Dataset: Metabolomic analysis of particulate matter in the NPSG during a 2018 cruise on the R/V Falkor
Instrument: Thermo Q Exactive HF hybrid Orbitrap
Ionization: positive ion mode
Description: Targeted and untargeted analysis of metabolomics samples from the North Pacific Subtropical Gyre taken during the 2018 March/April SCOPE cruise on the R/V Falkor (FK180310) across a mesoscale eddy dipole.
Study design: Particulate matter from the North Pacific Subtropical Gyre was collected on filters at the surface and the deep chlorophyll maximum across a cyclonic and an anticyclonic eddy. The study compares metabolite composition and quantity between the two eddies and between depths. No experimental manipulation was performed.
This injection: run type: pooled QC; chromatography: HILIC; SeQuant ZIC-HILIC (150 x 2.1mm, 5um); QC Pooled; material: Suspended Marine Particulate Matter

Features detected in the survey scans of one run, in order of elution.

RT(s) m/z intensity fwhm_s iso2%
468 151.035 5.4e4 37 -
468 148.097 4.6e4 14 -
468 188.092 4.3e4 21 -
468 84.056 4.3e4 23 -
469 161.063 1.9e5 19 -
469 277.090 7.7e4 15 -
469 269.011 5.3e4 23 -
470 182.094 8.7e4 18 -
470 142.054 7.6e4 99 -
470 172.133 7.6e4 38 -
471 125.045 1.1e5 99 -
471 182.045 6.3e4 41 -
471 275.149 5.5e4 23 -
471 116.118 4.5e4 16 -
472 176.092 7.3e4 41 -
472 93.041 5.5e4 40 -
473 240.123 5.8e4 25 -
473 158.015 5.0e4 10 -
473 143.030 5.0e4 13 -
473 236.149 4.9e4 9 -
473 159.117 4.6e4 5 -
473 83.015 1.1e5 93 -
473 153.102 4.4e4 7 -
474 94.546 3.1e5 16 -
474 83.050 4.7e4 24 -
475 223.977 2.4e5 152 -
475 169.050 1.1e5 138 -
475 95.050 1.0e5 11 -
475 168.044 8.5e4 72 -
475 143.107 5.1e4 17 -
475 335.190 5.0e4 39 -
475 336.326 4.8e4 19 -
475 218.103 4.6e4 17 -
476 139.972 1.5e5 26 -
476 244.912 9.8e4 38 -
476 141.970 6.8e4 25 -
476 229.155 5.5e4 10 -
476 149.133 5.4e4 32 -
476 138.938 5.2e4 14 -
476 226.144 4.8e4 25 -
476 244.118 4.7e4 7 -
476 300.181 4.6e4 7 -
476 207.102 3.9e4 12 -
477 216.086 4.0e4 9 -
478 292.014 2.0e5 81 -
478 151.042 8.3e4 17 -
478 228.131 5.6e4 15 -
478 241.954 5.3e4 4 -
478 184.105 4.7e4 17 -
478 184.097 4.7e4 18 -
479 180.999 1.2e5 23 -
479 241.004 6.7e4 42 -
479 168.052 5.5e4 8 -
479 117.103 4.7e4 25 -
480 130.050 5.6e4 56 -
480 310.310 4.6e4 15 -
480 151.062 3.7e4 6 -
481 94.547 2.6e5 20 -
481 148.043 1.1e5 16 -
481 149.060 5.0e4 9 -
481 225.123 4.5e4 6 -
481 88.040 4.3e4 6 -
482 145.061 7.6e4 21 -
482 153.066 4.0e4 11 -
483 183.138 6.8e4 147 -
483 251.985 6.3e4 76 -
483 182.996 5.7e4 16 -
483 247.166 4.7e4 24 -
483 221.117 4.5e4 15 -
483 249.185 4.1e4 10 -
484 113.071 3.8e4 10 -
485 261.844 7.2e4 31 -
485 105.043 6.2e4 14 -
485 140.107 5.1e4 30 -
486 237.959 1.1e5 41 -
486 242.915 7.0e4 33 -
486 241.954 5.6e4 21 -
488 122.547 5.0e4 7 -
489 174.113 1.8e5 154 -
489 165.051 9.7e4 86 -
490 157.170 1.3e5 31 -
490 194.093 9.8e4 9 -
490 134.643 6.7e4 15 -
490 73.029 6.2e4 7 -
490 114.055 5.8e4 29 -
490 120.024 5.0e4 6 -
490 143.030 4.5e4 5 -
490 62.019 4.5e4 8 -
491 95.049 7.8e4 12 -
491 137.054 6.7e4 13 -
492 94.546 3.1e5 18 -
492 140.107 5.9e4 15 -
492 196.933 5.7e4 22 -
492 253.180 5.0e4 16 -
493 182.081 1.9e5 47 -
493 242.223 8.8e4 19 -
493 761.972 6.4e4 25 -
493 216.963 5.4e4 18 -
493 295.191 4.3e4 14 -
493 239.957 1.3e5 51 -
493 223.064 8.8e4 16 -
493 182.060 8.6e4 13 -
493 147.048 5.8e4 15 -
493 84.056 5.5e4 5 -
494 63.027 2.5e5 17 -
494 198.040 6.6e4 55 -
494 318.155 5.5e4 14 -
494 161.100 5.1e4 8 -
495 271.129 1.8e5 14 -
495 198.931 6.9e4 41 -
495 119.069 4.8e4 12 -
496 160.133 1.8e5 17 -
496 191.074 1.1e5 16 -
496 257.990 6.6e4 65 -
496 118.123 6.4e4 85 -
496 325.201 5.8e4 36 -
496 227.309 4.5e4 13 -
496 165.128 4.4e4 17 -
497 198.997 1.7e5 38 -
497 200.994 1.0e5 36 -
497 178.123 8.5e4 133 -
497 240.024 8.1e4 47 -
497 720.981 7.3e4 18 -
497 313.814 7.0e4 9 -
497 216.941 4.4e4 14 -
497 232.119 3.9e4 5 -
498 215.897 1.3e5 41 -
498 176.868 8.6e4 23 -
498 383.997 6.4e4 38 -
498 224.128 6.2e4 17 -
498 222.116 5.8e4 5 -
499 757.017 2.1e5 44 -
499 241.155 5.4e4 10 -
499 183.037 5.2e4 7 -
499 161.933 5.1e4 31 -
499 101.026 4.8e4 25 -
499 153.128 4.6e4 5 -
500 95.050 7.7e4 8 -
500 199.966 5.8e4 73 -
500 327.180 4.2e4 9 -
501 200.044 4.2e4 19 -
502 761.011 1.2e5 45 -
502 152.082 4.0e4 15 -
503 157.939 2.2e5 71 -
503 217.894 1.6e5 35 -
503 202.960 1.1e5 44 -
503 722.978 9.1e4 24 -
503 100.040 8.9e4 22 -
503 174.871 7.9e4 42 -
503 311.817 7.2e4 29 -
503 724.975 6.8e4 6 -
503 214.943 6.3e4 50 -
503 101.071 6.0e4 15 -
503 259.987 5.8e4 72 -
503 219.892 5.6e4 18 -
503 763.969 4.8e4 11 -
503 286.165 4.7e4 16 -
504 759.014 1.7e5 44 -
504 382.000 5.4e4 44 -
505 763.009 6.2e4 36 -
506 222.116 4.4e4 6 -
507 88.113 2.1e5 21 -
507 143.155 6.0e4 19 -
507 183.138 4.5e4 21 -
508 198.149 4.4e4 8 -
509 241.155 5.0e4 8 -
509 149.133 4.1e4 6 -
511 753.023 7.4e4 44 -
511 95.049 5.8e4 16 -
511 133.101 5.3e4 40 -
511 225.149 4.4e4 6 -
511 292.139 4.1e4 12 -
512 140.107 4.0e4 9 -
513 175.949 7.5e4 63 -
513 95.546 4.7e4 11 -
514 159.936 1.8e5 69 -
514 198.149 4.3e4 10 -
514 357.166 4.3e4 8 -
514 161.092 3.9e4 8 -
514 223.097 3.9e4 19 -
514 216.086 3.8e4 6 -
515 247.167 4.7e4 12 -
515 226.108 4.3e4 9 -
515 151.035 4.5e4 42 -
516 253.180 4.4e4 10 -
517 246.097 3.3e5 22 -
517 755.020 1.8e5 44 -
517 347.000 9.5e4 50 -
517 185.034 4.5e4 13 -
517 85.065 4.1e4 19 -
518 151.042 9.3e4 23 -
518 715.543 5.5e4 15 -
518 187.108 5.2e4 26 -
518 115.557 4.7e4 9 -
518 288.005 4.7e4 43 -
518 226.180 4.3e4 11 -
518 219.891 3.7e4 8 -
519 216.940 3.8e4 12 -
520 273.134 5.3e4 9 -
520 312.547 5.1e4 7 -
520 712.032 5.1e4 31 -
521 341.009 1.4e5 58 -
521 95.049 6.3e4 14 -
524 195.077 9.1e4 20 -
524 272.134 6.0e4 23 -
525 722.017 2.2e5 58 -
525 145.061 1.1e5 18 -
525 177.946 5.7e4 61 -
526 343.006 2.7e5 59 -
526 159.077 2.7e5 20 -
526 345.003 2.1e5 57 -
526 95.546 6.6e4 6 -
526 449.012 4.6e4 24 -
526 166.098 4.1e4 10 -
526 87.045 8.5e4 17 -
526 290.002 7.4e4 58 -
526 189.123 6.0e4 11 -
526 396.009 5.7e4 50 -
526 154.123 4.8e4 6 -
526 717.541 4.7e4 21 -
526 165.058 4.6e4 7 -
526 126.041 3.9e4 7 -
527 134.081 2.2e5 24 -
527 149.063 2.1e5 13 -
527 144.113 4.5e4 10 -
528 147.100 2.0e5 18 -
528 292.000 5.2e4 39 -
528 118.123 4.8e4 13 -
529 266.160 7.0e4 24 -
531 714.028 1.9e5 61 -
531 108.081 4.2e4 19 -
532 556.535 6.4e4 33 -
532 398.006 6.3e4 50 -
532 223.097 4.3e4 14 -
533 161.933 3.9e4 15 -
534 105.043 4.1e4 13 -
535 183.996 1.1e5 57 -
535 359.509 5.7e4 10 -
535 360.507 4.3e4 11 -
536 170.089 3.8e4 16 -
537 90.056 1.5e5 14 -
537 504.013 8.6e4 41 -
537 506.010 4.9e4 40 -
537 712.033 4.6e4 5 -
537 181.999 1.0e5 61 -
537 724.014 9.8e4 58 -
537 716.542 7.1e4 39 -
537 223.064 5.5e4 14 -
537 715.544 5.3e4 8 -
537 136.022 3.8e4 13 -
537 101.080 3.7e4 9 -
538 554.537 6.3e4 39 -
538 553.538 5.8e4 20 -
538 75.094 5.1e4 5 -
540 189.123 7.7e4 17 -
540 451.009 5.3e4 41 -
540 216.086 5.1e4 50 -
540 502.016 4.7e4 41 -
540 95.050 4.7e4 12 -
541 555.536 8.1e4 30 -
541 160.108 6.5e4 7 -
541 329.134 6.5e4 23 -
541 358.510 5.6e4 5 -
541 84.056 3.9e4 13 -
541 168.044 3.8e4 9 -
541 225.123 3.8e4 14 -
541 249.185 3.7e4 7 -
542 115.123 1.4e5 15 -
542 115.557 6.5e4 33 -
542 129.066 3.7e4 6 -
543 200.044 3.8e4 12 -
543 237.149 3.7e4 16 -
544 116.119 3.1e5 9 -
544 192.123 2.1e5 16 -
546 525.558 4.9e4 7 -
547 195.069 1.8e5 12 -
548 175.108 1.1e5 11 -
548 316.212 4.0e4 9 -
548 90.061 3.8e4 6 -
549 234.041 6.3e4 59 -
550 191.074 8.8e4 17 -
550 73.035 5.5e4 37 -
550 238.984 4.0e4 32 -
550 153.074 3.9e4 11 -
550 156.033 3.9e4 11 -
551 116.107 1.9e5 6 -
551 723.052 1.6e5 50 -
551 341.045 1.6e5 37 -
551 397.045 1.2e5 45 -
551 552.560 1.1e5 30 -
551 88.064 1.0e5 61 -
551 611.054 9.6e4 21 -
551 105.104 9.1e4 4 -
551 148.061 8.1e4 6 -
551 183.161 5.4e4 20 -
551 710.570 5.2e4 15 -
551 140.082 5.1e4 17 -
551 93.041 4.9e4 69 -
551 167.154 3.9e4 17 -
552 445.055 3.1e5 31 -
552 495.063 3.0e5 42 -
552 447.052 2.7e5 41 -
552 122.072 2.0e5 8 -
552 603.066 2.0e5 36 -
552 90.092 1.2e5 10 -
552 714.567 1.2e5 24 -
552 471.557 1.0e5 19 -
552 759.030 1.0e5 11 -
552 60.082 8.8e4 5 -
552 610.056 7.2e4 25 -
552 498.057 6.9e4 35 -
552 394.048 6.9e4 27 -
552 821.070 6.7e4 17 -
552 550.562 5.8e4 29 -
552 474.553 5.6e4 27 -
552 221.957 5.6e4 52 -
552 502.052 5.4e4 24 -
552 105.091 5.0e4 51 -
552 390.055 4.7e4 29 -
552 195.102 4.5e4 6 -
552 229.144 4.4e4 6 -
553 135.048 2.0e5 6 -
553 366.549 1.4e5 32 -
553 313.546 1.0e5 29 -
553 761.028 7.9e4 19 -
553 141.067 4.9e4 36 -
554 344.042 2.4e5 51 -
554 656.070 2.1e5 35 -
554 289.041 1.9e5 45 -
554 312.547 1.7e5 34 -
554 364.552 1.4e5 28 -
554 232.044 1.4e5 51 -
554 555.556 7.0e4 26 -
554 99.532 4.4e4 15 -
555 418.554 2.8e5 32 -
555 662.061 2.8e5 39 -
555 337.051 1.8e5 29 -
555 549.065 1.7e5 26 -
555 505.048 1.6e5 38 -
555 184.145 1.6e5 6 -
555 71.038 1.6e5 35 -
555 473.554 1.1e5 16 -
555 230.047 1.0e5 56 -
555 416.557 1.0e5 26 -
555 140.107 9.5e4 7 -
555 367.547 8.2e4 18 -
555 601.019 8.1e4 17 -
555 548.066 6.1e4 21 -
555 873.572 5.5e4 16 -
555 874.571 5.4e4 16 -
555 666.054 5.3e4 30 -
555 875.569 4.9e4 11 -
555 108.081 4.8e4 25 -
555 346.039 4.4e4 30 -
556 874.074 3.0e5 25 71
556 872.077 2.3e5 34 -
556 420.551 2.0e5 29 -
556 871.078 1.8e5 22 -
556 604.065 1.8e5 22 -
556 713.569 1.3e5 19 -
556 554.558 1.1e5 17 -
556 870.080 1.0e5 21 -
556 500.054 1.0e5 20 -
556 551.561 9.7e4 18 -
556 602.017 6.0e4 19 -
556 578.561 5.5e4 21 -
556 817.075 5.5e4 23 -
556 525.559 5.0e4 13 -
556 601.069 4.7e4 13 -
556 309.552 4.7e4 11 -
556 105.044 3.7e4 9 -
557 606.062 3.2e5 21 -
557 419.552 2.6e5 34 -
557 201.123 2.3e5 5 -
557 664.058 1.6e5 27 -
557 712.569 1.5e5 17 -
557 134.118 1.4e5 5 -
557 421.549 1.4e5 19 -
557 86.097 1.3e5 4 -
557 711.570 1.3e5 17 -
557 310.550 1.2e5 16 -
557 443.058 1.2e5 19 -
557 553.559 1.1e5 29 -
557 172.144 1.1e5 5 -
557 144.113 1.0e5 5 -
557 470.558 8.1e4 30 -
557 599.022 6.0e4 36 -
557 580.559 6.0e4 7 -
557 234.990 5.5e4 37 -
557 876.567 4.7e4 7 -
558 873.075 2.9e5 23 -
558 417.555 2.3e5 25 -
558 109.076 2.2e5 6 -
558 110.060 1.5e5 5 -
558 392.051 1.4e5 31 -
558 85.077 1.3e5 6 -
558 157.170 1.1e5 6 -
558 472.556 9.6e4 37 -
558 715.565 9.3e4 17 -
558 138.103 9.0e4 5 -
